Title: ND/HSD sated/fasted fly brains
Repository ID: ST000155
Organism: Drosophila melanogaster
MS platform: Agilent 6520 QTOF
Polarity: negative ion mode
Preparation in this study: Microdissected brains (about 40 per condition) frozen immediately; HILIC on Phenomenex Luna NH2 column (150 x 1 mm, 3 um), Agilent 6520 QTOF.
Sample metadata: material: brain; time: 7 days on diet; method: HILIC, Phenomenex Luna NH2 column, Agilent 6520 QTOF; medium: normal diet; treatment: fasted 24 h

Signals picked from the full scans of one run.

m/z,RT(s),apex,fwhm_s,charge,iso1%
413.856,1732,1.2e3,13,-,-
434.969,1732,7.1e2,12,-,-
314.903,1733,1.1e3,63,-,-
248.973,1735,2.3e3,27,-,-
285.047,1735,1.0e3,30,-,-
551.821,1735,6.9e2,46,-,-
173.079,1735,6.9e2,7,-,-
439.876,1736,1.5e3,38,-,-
612.787,1736,1.1e3,77,-,-
723.484,1737,1.1e3,7,-,-
198.952,1737,8.5e2,7,-,-
554.818,1737,7.7e2,45,-,-
311.903,1740,1.2e3,10,-,-
59.015,1740,8.3e2,9,-,-
253.022,1740,7.5e2,18,-,-
580.813,1741,1.1e3,75,-,-
658.791,1742,7.8e2,55,-,-
760.767,1743,6.9e2,67,-,-
318.888,1744,1.7e3,108,-,-
177.041,1746,8.7e2,37,-,-
285.097,1747,1.0e3,30,-,-
417.074,1748,7.5e2,25,-,-
196.907,1749,9.3e2,21,-,-
596.819,1750,7.8e2,14,1,58
254.907,1750,6.9e2,21,-,-
311.907,1751,1.1e3,14,-,-
439.880,1751,1.0e3,6,-,-
199.169,1752,1.0e3,43,-,-
358.879,1752,9.9e2,123,-,-
114.925,1753,7.0e2,8,-,-
253.018,1753,7.0e2,11,-,-
247.046,1753,7.0e2,8,-,-
711.469,1754,6.9e2,12,-,-
537.802,1755,7.2e2,7,-,-
354.851,1756,7.3e2,9,-,-
311.903,1760,9.3e2,18,-,-
682.789,1762,8.7e2,52,-,-
285.047,1767,1.0e3,41,-,-
288.912,1769,1.8e3,18,-,-
442.872,1769,9.4e2,24,-,-
655.794,1770,8.0e2,27,-,-
622.821,1770,7.2e2,72,-,-
724.484,1771,9.0e2,36,-,-
270.884,1772,1.4e3,10,-,-
577.819,1776,1.4e3,101,-,-
594.778,1776,1.2e3,12,-,-
553.815,1776,8.7e2,23,-,-
196.902,1776,7.9e2,7,-,-
374.854,1776,7.9e2,92,-,-
596.811,1777,1.0e3,25,-,-
253.020,1777,8.8e2,11,-,-
314.902,1778,8.1e2,35,-,-
723.980,1780,1.0e3,28,-,-
499.841,1780,9.3e2,45,-,-
120.040,1780,7.0e2,41,-,-
212.913,1782,7.5e2,29,-,-
455.834,1783,1.2e3,93,-,-
354.855,1783,7.6e2,14,-,-
330.985,1783,6.9e2,21,-,-
441.870,1783,6.9e2,8,-,-
594.772,1784,1.3e3,15,-,-
330.914,1785,1.0e3,24,-,-
253.023,1787,7.3e2,12,-,-
311.904,1788,9.3e2,16,-,-
417.073,1788,8.2e2,10,-,-
1002.922,1789,1.4e3,77,-,-
186.973,1790,9.3e2,57,-,-
152.932,1791,6.9e2,13,-,-
356.992,1793,1.1e3,15,-,-
353.858,1793,7.4e2,59,-,-
285.099,1795,1.4e3,53,-,-
116.964,1795,1.2e3,10,-,-
212.914,1795,9.6e2,16,-,-
192.903,1797,1.4e3,61,-,-
283.262,1797,1.2e3,17,-,-
330.918,1797,7.6e2,11,-,-
272.878,1798,7.0e2,8,-,-
439.875,1799,1.4e3,57,-,-
214.912,1799,1.1e3,20,-,-
253.019,1799,7.0e2,16,-,-
312.907,1800,1.7e3,8,1,30
380.904,1800,1.2e3,108,-,-
186.975,1800,8.4e2,12,-,-
196.905,1801,9.4e2,18,-,-
354.856,1801,8.2e2,66,-,-
248.973,1802,2.5e3,58,-,-
234.923,1802,1.8e3,16,-,-
177.041,1802,1.0e3,23,-,-
441.873,1802,8.4e2,42,-,-
247.051,1802,7.4e2,21,-,-
233.924,1803,2.3e3,49,-,-
115.077,1803,1.1e3,43,-,-
129.092,1803,8.2e2,62,-,-
235.181,1804,1.1e3,130,-,-
594.776,1804,1.0e3,66,-,-
330.913,1804,8.7e2,5,-,-
227.201,1804,8.7e2,38,-,-
173.077,1804,8.1e2,62,-,-
310.902,1805,2.5e3,52,-,-
196.904,1805,6.9e2,13,-,-
